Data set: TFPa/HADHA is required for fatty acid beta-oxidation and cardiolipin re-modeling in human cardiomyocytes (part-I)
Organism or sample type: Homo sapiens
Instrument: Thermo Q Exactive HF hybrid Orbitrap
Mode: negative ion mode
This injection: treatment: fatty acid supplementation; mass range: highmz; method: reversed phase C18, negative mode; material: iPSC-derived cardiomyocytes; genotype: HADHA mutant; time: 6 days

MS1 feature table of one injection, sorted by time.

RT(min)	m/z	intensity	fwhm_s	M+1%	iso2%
4.03	1476.9753	2.0e4	3	104	44
4.04	1499.9595	2.9e4	2	37	31
4.04	1561.0802	2.3e4	2	-	-
4.04	1819.0849	2.1e4	3	41	-
4.04	1627.0201	1.8e4	2	-	-
4.04	1662.0751	2.5e4	3	-	-
4.04	1926.0065	1.5e4	7	-	-
4.04	1885.0283	1.5e4	1	-	-
4.05	1816.0720	7.3e4	2	110	64
4.05	1643.0437	4.5e4	3	-	-
4.05	1763.0220	3.4e4	7	-	-
4.05	1640.0816	3.2e4	2	125	68
4.05	1788.0467	2.7e4	6	90	-
4.05	1737.0178	2.4e4	2	111	-
4.05	1898.0680	2.2e4	1	57	32
4.05	1508.0566	1.5e4	2	94	60
4.05	1746.0834	7.6e4	2	34	14
4.05	1472.0728	2.4e4	2	102	40
4.05	1726.0418	1.9e4	4	107	-
4.05	1665.0189	2.2e4	3	-	-
4.06	1767.0622	8.5e4	2	-	-
4.06	1619.0484	2.7e4	5	-	-
4.06	1849.0577	2.4e4	1	-	-
4.07	1534.0728	2.1e4	2	105	51
4.10	1277.7369	2.0e4	3	-	-
4.13	1243.7591	2.9e4	3	64	27
4.13	1683.0824	2.5e4	2	-	-
4.14	1584.0770	3.1e4	2	-	-
4.14	1658.0782	4.8e4	2	-	-
4.14	1633.0627	4.3e4	2	-	-
4.14	1596.0743	3.9e4	2	75	-
4.14	1682.0740	3.9e4	3	-	-
4.14	1680.0649	3.5e4	2	-	-
4.14	1654.0389	3.5e4	2	95	-
4.14	1607.0426	2.8e4	2	-	-
4.14	1585.0837	2.6e4	2	51	26
4.14	1618.0567	2.5e4	2	106	73
4.14	1622.0979	2.5e4	2	89	-
4.14	1583.0572	2.5e4	2	-	-
4.14	1706.0758	2.4e4	3	-	-
4.14	1660.0897	2.3e4	2	-	-
4.14	1685.0981	2.2e4	2	56	-
4.14	1644.0766	2.1e4	2	-	-
4.14	1708.0962	1.9e4	3	86	-
4.14	1558.0489	1.9e4	2	-	-
4.14	1500.0970	1.8e4	2	-	-
4.14	1611.0774	1.7e4	2	-	-
4.14	1646.0824	1.7e4	2	-	-
4.15	1568.0408	6.4e4	2	84	58
4.15	1560.0901	3.8e4	2	88	50
4.15	1681.0666	3.5e4	2	-	-
4.15	1684.0927	2.6e4	3	-	-
4.15	1645.0770	2.3e4	2	-	-
4.15	1652.0248	2.2e4	2	89	-
4.15	1605.0320	1.9e4	3	147	-
4.15	1533.0463	1.8e4	2	85	-
4.15	1598.0910	1.5e4	2	-	-
4.15	1496.0435	8.8e4	2	81	-
4.15	1546.0591	8.0e4	2	89	46
4.15	1608.0583	7.7e4	2	85	48
4.15	1630.0405	6.4e4	2	98	86
4.15	1659.0834	4.1e4	2	-	-
4.15	1494.0280	3.4e4	2	84	-
4.15	1507.0330	2.2e4	2	85	52
4.15	1446.0531	1.9e4	2	75	-
4.15	1530.0850	1.8e4	2	79	-
4.16	1448.0711	9.0e4	2	84	39
4.16	1518.0241	6.7e4	2	82	45
4.16	1572.0748	5.0e4	2	89	47
4.16	1498.0794	4.8e4	2	84	-
4.16	1594.0581	4.1e4	2	90	-
4.16	1242.7786	3.4e4	2	-	-
4.16	1516.0066	2.9e4	2	80	-
4.16	1524.1046	2.7e4	2	85	37
4.16	1557.0430	2.2e4	2	-	-
4.16	1707.0824	1.8e4	2	-	-
4.16	1566.0220	1.6e4	2	-	-
4.16	1241.7752	4.9e4	3	-	-
4.16	1475.0312	1.7e4	2	88	44
4.17	1285.6854	1.1e5	2	77	35
4.17	1479.7059	5.1e4	2	85	40
4.17	1335.7017	4.0e4	2	80	44
4.17	1361.7173	3.4e4	2	85	34
4.17	1425.0181	3.0e4	2	84	40
4.17	1367.6888	2.8e4	2	83	40
4.17	1398.7051	2.8e4	2	47	17
4.17	1823.8503	1.7e4	2	-	-
4.17	1537.0238	1.6e4	2	90	51
4.17	1824.8561	1.7e4	2	66	29
4.17	1387.7958	1.6e4	4	-	-
4.17	1797.7298	3.4e4	2	139	105
4.17	1397.7011	3.1e4	2	-	-
4.18	1795.7444	1.6e4	2	108	-
4.18	1781.7293	5.9e4	2	122	67
4.19	1423.7147	3.5e4	2	89	41
4.19	1717.9054	3.2e4	2	101	51
4.19	1849.8661	1.9e4	2	-	-
4.20	1505.7209	5.6e4	2	89	42
4.20	1850.8705	2.3e4	2	63	-
4.21	1237.6967	9.6e4	3	66	62
